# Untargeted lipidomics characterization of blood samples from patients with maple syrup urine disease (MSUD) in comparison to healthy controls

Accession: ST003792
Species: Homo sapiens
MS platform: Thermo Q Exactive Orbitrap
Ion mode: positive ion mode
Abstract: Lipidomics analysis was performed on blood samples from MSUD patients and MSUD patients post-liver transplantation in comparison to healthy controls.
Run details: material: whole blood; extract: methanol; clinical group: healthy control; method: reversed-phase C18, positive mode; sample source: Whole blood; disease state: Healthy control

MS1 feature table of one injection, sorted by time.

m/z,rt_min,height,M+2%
227.201,2.34,4.2e4,-
261.181,2.34,3.7e4,-
197.165,2.34,3.0e4,-
139.095,2.34,2.8e4,-
714.506,2.36,3.0e5,-
830.596,2.36,2.1e5,-
841.641,2.36,1.8e5,-
463.353,2.36,7.3e4,-
520.509,2.36,3.6e4,-
740.522,2.38,3.0e5,-
844.604,2.38,2.7e5,26
754.501,2.38,2.0e5,-
312.326,2.38,1.4e5,-
960.557,2.38,1.0e5,-
464.431,2.38,9.4e4,-
327.008,2.38,6.8e4,-
427.282,2.38,5.3e4,-
181.122,2.38,3.3e4,-
136.112,2.38,2.9e4,-
780.518,2.40,2.7e5,-
256.184,2.40,1.0e5,-
808.548,2.40,1.0e5,-
140.126,2.40,9.7e4,-
269.186,2.40,8.9e4,-
200.059,2.40,7.4e4,-
198.185,2.40,6.9e4,-
226.216,2.40,6.4e4,-
806.531,2.40,5.8e4,-
953.511,2.40,5.6e4,-
225.196,2.40,5.4e4,-
212.201,2.40,5.4e4,-
260.117,2.40,5.4e4,-
331.209,2.40,5.3e4,-
240.232,2.40,4.9e4,-
152.107,2.40,4.6e4,-
156.150,2.40,4.0e4,-
253.191,2.40,3.2e4,-
764.521,2.42,2.4e5,-
167.154,2.42,2.1e5,-
132.138,2.42,1.6e5,-
871.689,2.42,8.2e4,-
900.559,2.42,7.6e4,-
744.517,2.42,6.4e4,-
256.176,2.42,3.2e4,-
125.108,2.42,3.0e4,-
326.254,2.42,2.8e4,-
858.524,2.45,2.0e5,-
702.506,2.45,1.3e5,-
722.510,2.45,1.2e5,-
810.562,2.45,1.1e5,-
427.378,2.45,8.1e4,-
726.506,2.45,7.9e4,-
760.547,2.47,2.4e5,-
786.562,2.47,2.1e5,-
195.123,2.47,1.9e5,-
504.405,2.47,1.2e5,-
712.491,2.47,1.1e5,-
275.164,2.47,1.0e5,-
309.227,2.47,7.9e4,-
785.588,2.47,7.5e4,-
239.149,2.47,7.1e4,-
335.222,2.47,5.4e4,-
811.606,2.47,4.7e4,-
625.518,2.49,2.6e5,-
861.546,2.49,2.3e5,-
608.465,2.49,2.1e5,-
371.101,2.49,1.9e5,-
445.367,2.49,1.6e5,-
885.547,2.49,1.4e5,-
463.378,2.49,1.1e5,-
832.616,2.49,1.1e5,-
748.525,2.49,8.0e4,-
329.005,2.49,6.8e4,-
850.593,2.49,6.6e4,-
399.346,2.49,5.8e4,-
642.530,2.49,5.1e4,-
283.201,2.49,3.4e4,-
858.630,2.51,2.5e5,-
832.509,2.51,2.5e5,-
728.521,2.51,2.4e5,-
860.647,2.51,1.9e5,-
601.518,2.51,1.8e5,-
759.536,2.51,1.5e5,-
676.488,2.51,1.5e5,-
284.972,2.51,8.9e4,-
812.577,2.51,8.1e4,-
761.587,2.51,6.1e4,-
172.153,2.51,5.9e4,-
791.592,2.51,3.8e4,-
399.250,2.51,3.5e4,-
824.542,2.53,1.5e5,-
491.384,2.53,1.2e5,-
419.352,2.53,6.0e4,-
150.128,2.53,3.9e4,-
747.566,2.53,3.7e4,-
239.128,2.53,3.3e4,-
172.133,2.53,3.3e4,-
860.608,2.55,2.4e5,-
697.480,2.55,2.2e5,-
803.660,2.55,7.1e4,-
736.656,2.55,6.2e4,-
175.090,2.55,5.1e4,-
283.263,2.55,5.1e4,-
156.138,2.55,5.0e4,-
138.128,2.55,3.8e4,-
496.421,2.55,3.4e4,-
304.300,2.55,3.4e4,-
858.524,2.57,2.9e5,-
219.174,2.57,2.7e5,-
828.608,2.57,2.1e5,22
799.630,2.57,1.3e5,-
810.600,2.57,6.7e4,-
368.339,2.57,5.2e4,-
211.133,2.57,4.1e4,-
152.143,2.57,3.9e4,-
408.368,2.57,3.2e4,-
341.305,2.59,1.3e5,-
930.603,2.59,1.2e5,-
813.648,2.59,1.0e5,-
762.563,2.59,9.0e4,-
700.495,2.59,4.7e4,-
241.086,2.59,4.4e4,-
228.232,2.59,4.4e4,-
268.998,2.62,8.2e4,-
786.600,2.62,8.1e4,-
343.295,2.62,7.4e4,-
789.583,2.62,7.4e4,-
229.143,2.62,3.7e4,-
213.149,2.62,3.5e4,-
251.127,2.64,2.4e5,-
776.543,2.64,2.0e5,-
427.378,2.64,1.0e5,-
751.545,2.64,6.9e4,-
179.064,2.64,6.8e4,-
684.203,2.64,6.7e4,-
531.408,2.66,2.6e5,-
822.562,2.66,1.9e5,-
385.346,2.66,1.3e5,-
852.577,2.66,1.0e5,-
264.268,2.66,6.6e4,-
199.181,2.66,5.6e4,-
639.523,2.66,5.0e4,-
747.561,2.68,1.9e5,-
184.077,2.68,1.3e5,-
865.575,2.68,8.7e4,-
866.585,2.72,2.6e5,-
606.551,2.72,2.2e5,-
461.362,2.72,2.2e5,-
728.557,2.74,2.2e5,-
226.120,2.74,1.5e5,-
137.096,2.74,6.3e4,-
159.113,2.76,5.5e4,-
166.159,2.76,3.7e4,-
153.091,2.78,3.9e4,-
170.096,2.80,1.7e5,-
283.263,2.80,7.6e4,-
175.090,2.84,5.0e4,-
144.138,2.84,3.9e4,-
125.000,2.87,2.7e5,-
848.558,2.87,2.5e5,-
202.647,2.87,2.0e5,-
136.112,2.87,5.4e4,-
728.599,2.89,1.3e5,-
1472.099,2.91,1.0e5,-
172.133,2.91,8.1e4,-
231.159,2.93,8.6e4,-
269.247,2.93,7.8e4,-
172.152,2.93,6.6e4,-
854.677,2.95,2.1e5,-
383.330,2.97,2.2e5,-
282.279,2.97,1.7e5,-
869.722,2.99,2.6e5,-
822.599,2.99,2.5e5,-
850.628,2.99,9.8e4,-
294.315,2.99,7.6e4,-
168.175,2.99,5.9e4,-
712.585,3.01,1.4e5,-
874.665,3.03,3.0e5,-
512.504,3.03,2.8e5,-
661.557,3.03,1.6e5,-
788.733,3.05,2.8e5,-
197.165,3.05,1.5e5,-
203.669,3.07,2.4e5,-
826.627,3.07,1.6e5,-
896.679,3.07,1.6e5,-
337.274,3.07,1.4e5,-
506.442,3.07,9.8e4,-
726.572,3.07,9.8e4,-
159.113,3.07,7.6e4,-
138.091,3.09,2.9e5,-
184.082,3.09,2.8e5,-
1370.923,3.09,2.4e5,-
1139.812,3.09,9.8e4,-
615.487,3.09,9.2e4,-
894.693,3.11,1.6e5,-
377.326,3.13,7.1e4,-
904.714,3.16,3.1e5,-
1430.864,3.16,1.1e5,-
836.648,3.18,1.9e5,-
350.327,3.18,8.4e4,-
722.606,3.20,2.6e5,-
878.744,3.20,1.9e5,-
429.240,3.20,9.5e4,-
260.117,3.20,8.8e4,-
530.982,3.20,8.1e4,-
225.108,3.20,7.4e4,-
341.305,3.22,2.4e5,-
930.772,3.22,2.2e5,-
394.353,3.22,1.7e5,-
448.978,3.22,1.2e5,-
659.513,3.22,8.3e4,-
274.274,3.22,8.0e4,-
213.149,3.22,6.7e4,-
449.337,3.24,2.4e5,-
880.758,3.24,1.6e5,-
172.116,3.24,9.4e4,-
368.425,3.24,8.6e4,-
309.227,3.24,8.4e4,-
342.337,3.24,8.3e4,-
869.747,3.26,2.9e5,-
413.266,3.26,1.4e5,-
200.059,3.26,9.5e4,-
202.092,3.26,8.8e4,-
450.358,3.26,7.5e4,-
194.118,3.26,5.1e4,-
263.170,3.28,3.1e5,-
723.733,3.28,2.9e5,-
217.105,3.28,1.3e5,-
682.674,3.28,1.1e5,-
836.732,3.28,1.0e5,-
813.548,3.28,7.5e4,-
184.082,3.30,3.1e5,-
167.154,3.30,3.0e5,-
1322.265,3.30,2.9e5,-
668.619,3.30,2.1e5,-
464.374,3.30,1.5e5,-
433.005,3.30,8.0e4,-
908.741,3.30,7.3e4,-
716.523,3.30,7.0e4,-
283.202,3.30,6.7e4,-
209.201,3.30,5.2e4,-
199.181,3.30,4.4e4,-
157.170,3.32,3.0e5,-
884.744,3.32,2.8e5,-
458.420,3.32,2.6e5,-
1018.819,3.32,2.6e5,-
764.574,3.32,2.5e5,-
464.317,3.32,1.7e5,-
902.742,3.32,1.7e5,-
154.142,3.32,1.5e5,-
269.186,3.32,1.4e5,-
812.672,3.32,1.3e5,-
751.563,3.32,1.3e5,-
617.180,3.32,1.2e5,-
676.234,3.32,1.1e5,-
534.452,3.32,1.1e5,-
732.611,3.32,1.1e5,-
430.376,3.32,7.3e4,-
156.150,3.32,5.4e4,-
766.701,3.35,2.1e5,-
686.556,3.35,1.5e5,-
786.656,3.35,8.6e4,-
862.749,3.37,2.7e5,-
765.778,3.37,1.4e5,-
881.760,3.37,1.1e5,-
273.167,3.37,1.0e5,-
261.131,3.37,6.4e4,-
219.091,3.37,5.1e4,-
175.090,3.37,4.2e4,-
914.781,3.39,2.4e5,-
931.810,3.41,7.2e4,-
429.373,3.43,2.4e5,-
684.627,3.43,1.5e5,-
866.723,3.46,1.9e5,-
660.615,3.46,4.0e4,-
830.723,3.48,3.1e5,-
262.150,3.48,8.4e4,-
331.209,3.48,3.9e4,-
433.332,3.50,1.1e5,-
358.241,3.50,5.8e4,-
229.144,3.50,4.4e4,-
430.390,3.50,3.9e4,-
674.628,3.50,3.7e4,-
520.436,3.52,2.6e5,-
940.832,3.52,2.2e5,-
495.441,3.52,2.0e5,-
800.680,3.52,1.7e5,-
909.771,3.52,1.1e5,-
494.411,3.52,6.1e4,-
209.081,3.54,2.9e5,-
141.139,3.54,2.5e5,-
614.483,3.54,2.5e5,-
268.998,3.54,2.4e5,-
521.457,3.54,2.3e5,-
393.290,3.54,1.5e5,-
140.126,3.54,1.4e5,-
478.332,3.54,1.3e5,-
226.217,3.54,1.2e5,-
300.946,3.54,1.1e5,-
313.144,3.54,1.0e5,-
682.547,3.54,1.0e5,-
329.005,3.54,9.6e4,-
550.468,3.54,9.5e4,-
464.431,3.54,9.4e4,-
344.226,3.54,8.9e4,-
316.321,3.54,7.0e4,-
247.051,3.54,6.3e4,-
834.614,3.54,6.0e4,-
473.440,3.54,5.8e4,-
197.165,3.54,5.1e4,-
438.379,3.56,2.6e5,-
284.972,3.56,2.2e5,-
658.509,3.56,1.7e5,-
138.128,3.56,1.6e5,-
131.163,3.56,1.5e5,-
527.435,3.56,1.0e5,-
571.461,3.56,9.2e4,-
168.175,3.56,8.0e4,-
170.173,3.56,7.7e4,-
333.300,3.56,7.5e4,-
202.969,3.56,7.1e4,-
137.096,3.56,5.2e4,-
181.170,3.56,5.1e4,-
156.158,3.56,5.0e4,-
149.060,3.56,4.9e4,-
197.201,3.58,2.6e5,-
921.725,3.58,2.2e5,-
843.680,3.58,2.0e5,-
184.170,3.58,1.8e5,-
638.520,3.58,1.5e5,-
343.296,3.58,1.5e5,-
790.589,3.58,9.7e4,-
158.154,3.58,9.7e4,-
464.953,3.58,8.1e4,-
183.102,3.58,7.3e4,-
878.642,3.58,6.6e4,-
227.201,3.58,6.2e4,-
465.319,3.58,4.5e4,-
905.752,3.60,2.5e5,-
266.244,3.60,2.2e5,-
472.436,3.60,1.9e5,-
455.387,3.60,1.0e5,-
238.212,3.60,1.0e5,-
196.133,3.60,6.9e4,-
153.091,3.60,6.0e4,-
493.408,3.62,3.0e5,-
543.456,3.62,2.2e5,-
871.712,3.62,2.2e5,-
259.242,3.62,1.7e5,-
473.377,3.62,1.6e5,-
136.112,3.62,1.1e5,-
474.380,3.62,8.9e4,-
144.138,3.62,4.8e4,-
526.432,3.64,2.8e5,-
152.144,3.64,2.1e5,-
1292.204,3.64,2.0e5,-
198.185,3.64,1.9e5,-
166.159,3.64,1.5e5,-
507.424,3.64,1.3e5,-
212.201,3.64,1.2e5,-
632.634,3.64,1.1e5,-
594.494,3.64,1.1e5,-
172.133,3.64,9.2e4,-
508.457,3.64,8.4e4,-
546.956,3.64,8.1e4,-
770.599,3.64,6.9e4,-
251.128,3.64,6.7e4,-
163.076,3.64,6.0e4,-
714.588,3.64,5.2e4,-
605.550,3.67,3.1e5,-
949.895,3.67,3.0e5,-
988.923,3.67,2.9e5,-
170.154,3.67,2.4e5,-
963.909,3.67,2.0e5,-
171.102,3.67,1.1e5,-
156.139,3.67,1.0e5,-
327.008,3.67,1.0e5,-
405.300,3.67,1.0e5,-
198.149,3.67,8.5e4,-
366.976,3.67,8.3e4,-
154.159,3.67,8.1e4,-
548.468,3.67,7.8e4,-
731.607,3.67,5.9e4,-
227.128,3.67,5.5e4,-
149.060,3.71,3.8e4,-
169.086,3.73,1.0e5,-
264.145,3.73,8.7e4,-
415.212,3.73,8.5e4,-
421.322,3.73,5.8e4,-
240.233,3.73,5.3e4,-
280.163,3.73,4.3e4,-
213.112,3.73,3.7e4,-
327.078,3.73,3.6e4,-
368.292,3.73,3.5e4,-
226.180,3.73,3.5e4,-
181.134,3.73,3.3e4,-
232.155,3.73,3.1e4,-
253.191,3.73,3.1e4,-
226.144,3.73,3.0e4,-
778.574,3.73,3.0e4,-
